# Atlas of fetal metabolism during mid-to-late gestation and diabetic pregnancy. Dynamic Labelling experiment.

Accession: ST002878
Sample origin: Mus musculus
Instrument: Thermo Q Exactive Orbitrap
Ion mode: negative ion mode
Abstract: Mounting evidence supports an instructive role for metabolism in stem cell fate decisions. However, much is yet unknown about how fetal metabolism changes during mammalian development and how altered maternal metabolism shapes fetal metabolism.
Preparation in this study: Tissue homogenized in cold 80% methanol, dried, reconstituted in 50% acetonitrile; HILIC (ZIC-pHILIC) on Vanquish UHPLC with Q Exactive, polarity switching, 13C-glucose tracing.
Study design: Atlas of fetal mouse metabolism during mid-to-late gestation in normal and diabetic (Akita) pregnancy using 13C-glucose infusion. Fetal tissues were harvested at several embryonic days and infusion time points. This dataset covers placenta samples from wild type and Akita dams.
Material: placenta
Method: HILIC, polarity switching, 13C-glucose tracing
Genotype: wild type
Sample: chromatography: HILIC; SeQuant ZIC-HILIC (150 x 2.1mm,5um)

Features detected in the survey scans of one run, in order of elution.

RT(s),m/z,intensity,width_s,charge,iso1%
157,117.0543,2.5e5,30,1,5
157,201.1234,1.7e5,52,1,7
157,123.0549,3.0e4,152,-,-
157,97.0645,1.7e4,29,-,-
157,177.0909,1.6e4,220,-,-
157,297.1522,1.2e4,33,-,-
160,132.8665,3.2e5,13,-,-
160,130.9298,3.1e5,13,-,-
160,116.9331,3.1e5,13,-,-
160,125.8987,2.6e5,13,-,-
160,134.8638,2.0e5,13,-,-
160,169.8325,1.9e5,13,-,-
160,214.8316,1.8e5,13,-,-
160,212.8336,1.7e5,13,-,-
160,277.0589,1.5e5,23,-,-
160,241.0821,1.4e5,23,-,-
160,167.8354,1.4e5,13,-,-
160,132.9280,1.4e5,13,-,-
160,136.8617,1.1e5,13,-,-
160,127.8959,9.6e4,13,-,-
160,171.8303,9.4e4,13,-,-
160,105.9346,5.4e4,13,-,-
160,279.0561,5.4e4,23,-,-
160,152.0703,3.7e4,59,-,-
160,163.1116,1.5e4,91,-,-
160,423.0331,1.2e4,13,-,-
164,237.0907,4.6e4,46,-,-
164,245.0924,3.3e4,30,-,-
164,203.0484,2.9e4,33,-,-
164,229.0376,2.3e4,13,-,-
164,169.0604,2.1e4,33,-,-
164,417.1788,1.9e4,43,-,-
164,221.0923,1.3e4,23,-,-
164,264.1213,1.3e4,23,-,-
164,197.0809,1.2e4,29,-,-
167,176.0375,1.1e5,33,-,-
167,144.1097,2.0e4,113,-,-
167,396.8640,1.6e4,87,-,-
167,328.1674,1.5e4,30,-,-
167,145.0857,1.5e4,33,-,-
167,174.1123,1.5e4,13,-,-
167,108.0441,1.3e4,78,-,-
170,240.0000,7.9e4,20,-,-
170,151.0500,7.8e4,17,-,-
170,244.0713,7.7e4,30,-,-
170,197.0219,3.9e4,20,-,-
170,395.2151,3.6e4,39,-,-
170,210.0067,3.6e4,17,-,-
170,269.2479,2.7e4,284,-,-
170,224.0683,2.7e4,43,-,-
170,246.0681,2.5e4,20,-,-
170,316.8789,2.5e4,49,-,-
170,275.9345,2.4e4,143,-,-
170,312.9075,2.2e4,42,-,-
170,188.0702,2.1e4,16,-,-
170,212.0225,2.0e4,17,-,-
170,226.0089,1.9e4,43,-,-
170,136.8903,1.5e4,20,-,-
174,402.2121,8.1e4,40,-,-
174,186.1210,8.0e4,46,-,-
174,196.0639,7.9e4,52,-,-
174,144.0653,7.2e4,33,-,-
174,186.1193,6.6e4,46,-,-
174,202.0499,6.2e4,17,-,-
174,263.0586,4.6e4,33,-,-
174,186.1235,3.9e4,43,-,-
174,227.1028,2.5e4,33,-,-
174,222.0892,2.3e4,23,-,-
174,140.1068,2.2e4,33,-,-
174,295.0816,2.1e4,30,-,-
174,166.0625,1.6e4,74,-,-
174,330.9182,1.2e4,29,-,-
174,192.0325,1.2e4,16,-,-
177,231.1341,1.7e5,26,1,12
177,246.0564,1.4e5,49,-,-
177,224.0119,5.1e4,52,-,-
177,251.1029,4.9e4,30,-,-
177,113.0343,4.0e4,20,-,-
177,126.0546,2.9e4,43,-,-
177,209.0050,2.9e4,33,-,-
177,147.0648,2.5e4,20,-,-
177,202.0170,2.4e4,20,-,-
177,384.0585,1.8e4,45,-,-
177,96.9587,1.7e4,110,-,-
177,96.9683,1.5e4,49,-,-
177,95.0237,1.3e4,39,-,-
180,137.0343,1.3e5,23,-,-
180,228.0504,1.2e5,20,-,-
180,177.0215,8.1e4,20,-,-
180,260.1133,6.1e4,30,-,-
180,169.0163,5.4e4,16,-,-
180,248.0534,5.3e4,49,-,-
180,210.9306,4.3e4,46,-,-
180,414.0688,2.8e4,23,-,-
180,227.0560,1.8e4,43,-,-
180,231.0767,1.6e4,13,-,-
180,283.0817,1.6e4,16,-,-
180,413.1953,1.5e4,42,-,-
180,378.1445,1.4e4,74,-,-
180,331.2665,1.3e4,27,-,-
183,83.0237,2.0e5,20,-,-
183,138.0547,1.3e5,27,-,-
183,208.9335,9.7e4,49,-,-
183,198.0761,9.5e4,26,-,-
183,469.0990,5.8e4,42,-,-
183,172.0884,3.0e4,13,-,-
183,336.0919,2.9e4,20,-,-
183,286.9112,2.3e4,52,-,-
183,96.9835,1.2e4,23,-,-
183,119.0336,1.1e4,39,-,-
187,263.0434,1.8e5,16,-,-
187,133.9904,1.5e5,16,-,-
187,187.1076,1.3e5,29,1,10
187,128.0162,7.4e4,23,-,-
187,203.0009,6.1e4,13,-,-
187,265.0404,6.0e4,16,-,-
187,278.1139,5.4e4,26,-,-
187,158.0268,5.3e4,23,-,-
187,230.0555,4.6e4,19,-,-
187,254.1002,4.4e4,26,-,-
187,184.0603,3.7e4,49,-,-
187,210.0432,3.4e4,16,-,-
187,172.1030,3.0e4,29,-,-
187,229.1185,2.8e4,32,-,-
187,158.1174,2.2e4,45,-,-
187,208.0641,1.7e4,16,-,-
187,304.0965,1.6e4,23,-,-
187,468.1027,1.5e4,23,-,-
187,250.1054,1.4e4,23,-,-
187,281.9019,1.3e4,51,-,-
187,109.0645,1.1e4,13,-,-
190,194.0787,2.0e5,29,-,-
190,227.0663,1.3e5,19,1,16
190,372.2016,5.9e4,26,-,-
190,349.0012,5.2e4,13,-,-
190,255.0878,3.1e4,29,-,-
190,267.1455,2.8e4,26,-,-
190,234.0712,2.5e4,26,-,-
190,383.1222,2.1e4,22,-,-
190,116.9582,2.1e4,110,-,-
190,367.1843,1.8e4,19,-,-
190,219.0798,1.7e4,16,-,-
190,346.0622,1.7e4,22,-,-
190,100.0390,1.7e4,87,-,-
190,182.9874,1.5e4,71,-,-
190,190.0498,1.4e4,16,-,-
190,225.0758,1.3e4,61,-,-
190,229.1434,1.2e4,29,-,-
190,232.0526,1.2e4,13,-,-
193,217.1183,2.3e5,29,1,10
193,111.0802,1.0e5,29,-,-
193,136.9900,6.1e4,88,-,-
193,383.1846,5.8e4,29,-,-
193,388.1967,5.5e4,29,-,-
193,258.1451,4.6e4,39,-,-
193,361.1404,4.3e4,26,-,-
193,128.1067,3.6e4,32,-,-
193,158.0445,3.5e4,39,-,-
193,136.0390,2.1e4,81,-,-
193,228.0869,1.9e4,55,-,-
193,238.0866,1.7e4,16,-,-
193,178.9020,1.4e4,29,-,-
193,141.0015,1.4e4,39,-,-
193,248.1131,1.3e4,22,-,-
196,261.0432,2.3e5,26,1,11
196,276.9309,8.2e4,152,-,-
196,252.0870,8.2e4,26,-,-
196,149.0456,5.0e4,22,-,-
196,172.1044,4.1e4,29,-,-
196,201.0870,2.6e4,26,-,-
196,181.0858,2.3e4,42,-,-
196,222.0757,2.2e4,29,-,-
196,310.1149,1.9e4,16,-,-
196,210.0527,1.8e4,22,-,-
196,124.0390,1.6e4,104,-,-
196,192.9102,1.4e4,26,-,-
196,224.0666,1.4e4,16,-,-
196,116.0784,1.2e4,48,-,-
196,402.8863,1.2e4,55,-,-
196,139.0387,1.1e4,45,-,-
196,406.9011,1.0e4,26,-,-
200,423.0892,8.6e4,13,-,-
200,151.0112,3.2e4,13,-,-
200,225.0873,2.1e4,58,-,-
200,335.9012,2.0e4,110,-,-
200,114.0547,1.8e4,48,-,-
200,277.9306,1.6e4,78,-,-
200,174.9535,1.5e4,58,-,-
203,258.9203,2.2e5,159,-,-
203,325.1066,5.2e4,29,-,-
203,179.0338,4.1e4,19,-,-
203,154.9973,3.9e4,16,-,-
203,131.0700,3.9e4,32,-,-
203,223.0749,2.7e4,26,-,-
203,440.8710,2.6e4,110,-,-
203,302.9272,2.5e4,113,-,-
203,235.1695,2.4e4,116,-,-
203,251.0778,2.1e4,13,-,-
203,219.9389,2.1e4,113,-,-
203,292.1296,1.8e4,42,-,-
203,379.9080,1.5e4,91,-,-
206,160.0602,2.0e5,26,1,9
206,256.1183,7.1e4,13,-,-
206,280.9022,6.7e4,143,-,-
206,136.0060,3.3e4,16,-,-
206,358.8794,3.1e4,143,-,-
206,491.9894,2.8e4,136,-,-
206,163.0170,2.6e4,16,-,-
206,309.1118,2.5e4,29,-,-
206,111.0074,2.3e4,116,-,-
206,163.0703,2.0e4,19,-,-
206,90.0175,1.9e4,13,-,-
206,204.0325,1.8e4,42,-,-
206,237.0541,1.7e4,13,-,-
206,133.0500,1.7e4,48,-,-
206,439.8745,1.4e4,75,-,-
206,217.1073,1.3e4,45,-,-
206,414.0126,1.1e4,35,-,-
209,87.0074,2.1e5,19,-,-
209,208.0275,8.8e4,19,-,-
209,143.0449,5.1e4,22,-,-
209,195.0321,4.0e4,16,-,-
209,171.0762,3.3e4,35,-,-
209,362.9981,3.0e4,16,-,-
209,215.1027,2.9e4,29,-,-
209,410.0409,2.5e4,143,-,-
209,174.0758,2.2e4,74,-,-
209,257.0771,2.2e4,26,-,-
209,125.8987,2.2e4,16,-,-
209,242.9603,2.1e4,97,-,-
209,221.0921,1.6e4,16,-,-
209,297.1523,1.3e4,42,-,-
209,321.0105,1.3e4,48,-,-
209,253.2165,9.8e3,22,-,-
209,338.8943,9.7e3,19,-,-
212,132.0111,2.8e5,19,-,-
212,155.0449,2.8e5,22,1,6
212,322.0762,7.7e4,22,-,-
212,215.0663,7.2e4,32,-,-
212,220.9352,6.9e4,146,-,-
212,400.0531,6.7e4,19,-,-
212,244.1292,6.4e4,22,-,-
212,298.9127,6.2e4,123,-,-
212,146.0809,4.6e4,29,-,-
212,211.0149,3.9e4,22,-,-
212,320.8946,3.8e4,110,-,-
212,111.0550,3.8e4,22,-,-
212,400.1206,3.2e4,19,-,-
212,166.0473,2.9e4,97,-,-
212,321.0799,1.8e4,22,-,-
212,399.0567,1.8e4,16,-,-
212,392.0673,1.7e4,13,-,-
212,297.9165,1.7e4,104,-,-
212,116.0703,1.6e4,51,-,-
212,155.9457,1.5e4,68,-,-
212,236.0918,1.3e4,26,-,-
212,407.1460,1.3e4,16,-,-
212,301.9310,1.2e4,35,-,-
212,182.0810,1.2e4,22,-,-
216,185.0114,5.9e4,13,-,-
216,202.0711,5.2e4,42,-,-
216,119.0489,4.4e4,19,-,-
216,165.0545,4.0e4,19,-,-
216,221.0294,3.1e4,23,-,-
216,219.0866,2.6e4,26,-,-
216,121.0645,1.9e4,16,-,-
216,279.9059,1.7e4,127,-,-
216,122.0234,1.5e4,104,-,-
216,331.2665,1.2e4,29,-,-
219,198.9532,1.7e5,159,-,-
219,240.0844,6.4e4,26,-,-
219,197.9568,4.9e4,155,-,-
219,188.0553,3.9e4,26,-,-
219,429.1899,2.6e4,26,-,-
219,358.1864,2.6e4,65,-,-
219,164.9825,1.9e4,110,-,-
219,194.0483,1.7e4,19,-,-
219,380.8614,1.4e4,65,-,-
219,105.9345,1.3e4,19,-,-
219,96.9835,1.2e4,20,-,-
222,117.0180,3.0e5,20,-,-
222,130.0496,2.8e5,26,-,-
222,134.0459,1.8e5,35,-,-
222,88.0390,1.3e5,23,-,-
222,161.0078,1.1e5,13,-,-
222,180.0324,1.0e5,42,-,-
222,180.0403,7.0e4,20,-,-
222,144.0289,3.6e4,39,-,-
222,273.0761,3.6e4,23,-,-
222,243.0801,1.6e4,13,-,-
222,272.0179,1.6e4,71,-,-
222,299.9125,1.2e4,38,-,-
225,214.1075,2.5e5,29,1,11
225,356.0284,6.4e4,16,-,-
225,173.0919,3.5e4,32,-,-
225,100.0027,1.7e4,35,-,-
225,175.0606,1.7e4,39,-,-
225,124.0503,1.5e4,51,-,-
225,81.0445,1.5e4,32,-,-
225,169.0604,1.4e4,19,-,-
229,187.9987,1.3e5,16,-,-
229,167.0161,4.7e4,19,-,-
229,199.9529,2.1e4,120,-,-
229,374.1810,1.9e4,61,-,-
229,144.1016,1.6e4,16,-,-
229,344.1453,1.5e4,29,-,-
229,250.0359,1.5e4,74,-,-
232,146.0445,2.2e5,26,-,-
232,79.9555,1.3e5,13,-,-
232,166.0241,5.2e4,19,-,-
232,377.1048,4.6e4,19,-,-
232,261.0543,2.6e4,32,-,-
232,355.0605,2.3e4,13,-,-
232,149.0547,1.6e4,16,-,-
232,109.9407,1.0e4,16,-,-
235,112.0503,2.5e5,19,-,-
235,84.9498,1.1e5,13,-,-
235,216.0868,6.1e4,32,-,-
235,164.0567,5.4e4,22,-,-
235,251.0778,4.4e4,19,-,-
235,180.0626,3.9e4,19,-,-
235,166.0227,3.5e4,19,-,-
235,193.0811,3.3e4,22,-,-
235,258.0613,2.8e4,16,-,-
235,106.9795,2.8e4,19,-,-
235,197.0557,2.3e4,16,-,-
235,97.0645,1.7e4,19,-,-
235,93.9711,1.4e4,19,-,-
238,326.1237,1.3e5,29,1,23
238,135.0438,8.1e4,22,-,-
238,185.0556,7.7e4,26,-,-
238,163.0387,7.2e4,19,-,-
238,231.0436,7.2e4,22,-,-
238,253.1298,5.1e4,29,-,-
238,282.1339,3.9e4,26,-,-
238,210.0432,3.8e4,22,-,-
238,206.0812,3.6e4,22,-,-
238,124.0059,2.8e4,29,-,-
238,332.1437,2.4e4,22,-,-
238,203.0314,2.3e4,13,-,-
238,395.0887,1.4e4,45,-,-
241,224.0222,2.1e5,19,-,-
241,156.1016,1.8e5,26,-,-
241,203.1026,7.3e4,32,-,-
241,241.1073,5.4e4,45,-,-
241,410.0862,4.3e4,13,-,-
241,425.1195,3.6e4,13,-,-
241,174.0549,3.6e4,13,-,-
241,110.0346,3.4e4,35,-,-
241,199.0712,3.3e4,16,-,-
241,278.0445,2.6e4,13,-,-
241,206.0118,2.6e4,13,-,-
241,199.0374,2.5e4,16,-,-
241,190.0168,2.2e4,19,-,-
241,260.1284,1.8e4,107,-,-
241,145.0857,1.2e4,22,-,-
245,408.1400,1.6e5,13,-,-
245,150.0216,9.0e4,19,-,-
245,265.0435,6.8e4,19,-,-
245,425.0123,6.5e4,19,-,-
245,338.0361,6.0e4,16,-,-
245,200.0554,5.5e4,16,-,-
245,74.0232,5.4e4,19,-,-
245,327.0840,5.3e4,26,-,-
245,454.1488,5.3e4,19,-,-
245,296.0993,5.2e4,25,-,-
245,110.0234,4.5e4,42,-,-
245,204.0628,4.5e4,16,-,-
245,232.1182,4.4e4,26,-,-
245,224.0121,4.3e4,45,-,-
245,375.1583,4.1e4,13,-,-
245,404.1298,4.0e4,13,-,-
245,152.0340,3.8e4,278,-,-
245,222.0292,3.6e4,16,-,-
245,239.0699,3.5e4,16,-,-
245,208.0275,3.4e4,16,-,-
245,246.1338,3.0e4,22,-,-
245,413.1667,3.0e4,13,-,-
245,316.1756,2.8e4,26,-,-
245,215.1280,2.3e4,42,-,-
245,168.0653,2.1e4,26,-,-
245,118.0496,2.1e4,84,-,-
245,235.1330,1.5e4,97,-,-
245,262.1443,1.3e4,42,-,-
248,245.0770,2.0e5,16,-,-
248,215.0461,1.2e5,152,-,-
248,281.0537,6.0e4,16,-,-
248,192.0652,3.2e4,26,-,-
248,263.0224,3.1e4,13,-,-
248,125.8989,2.7e4,49,-,-
251,150.0117,3.2e5,23,-,-
251,292.1395,2.4e5,29,-,-
251,341.0786,1.6e5,16,-,-
251,350.1080,1.2e5,26,-,-
251,89.0141,1.2e5,23,-,-
251,246.0564,1.2e5,42,-,-
251,166.0067,1.1e5,23,-,-
251,89.0348,9.7e4,13,-,-
251,232.9237,8.4e4,45,-,-
251,253.0757,7.7e4,23,-,-
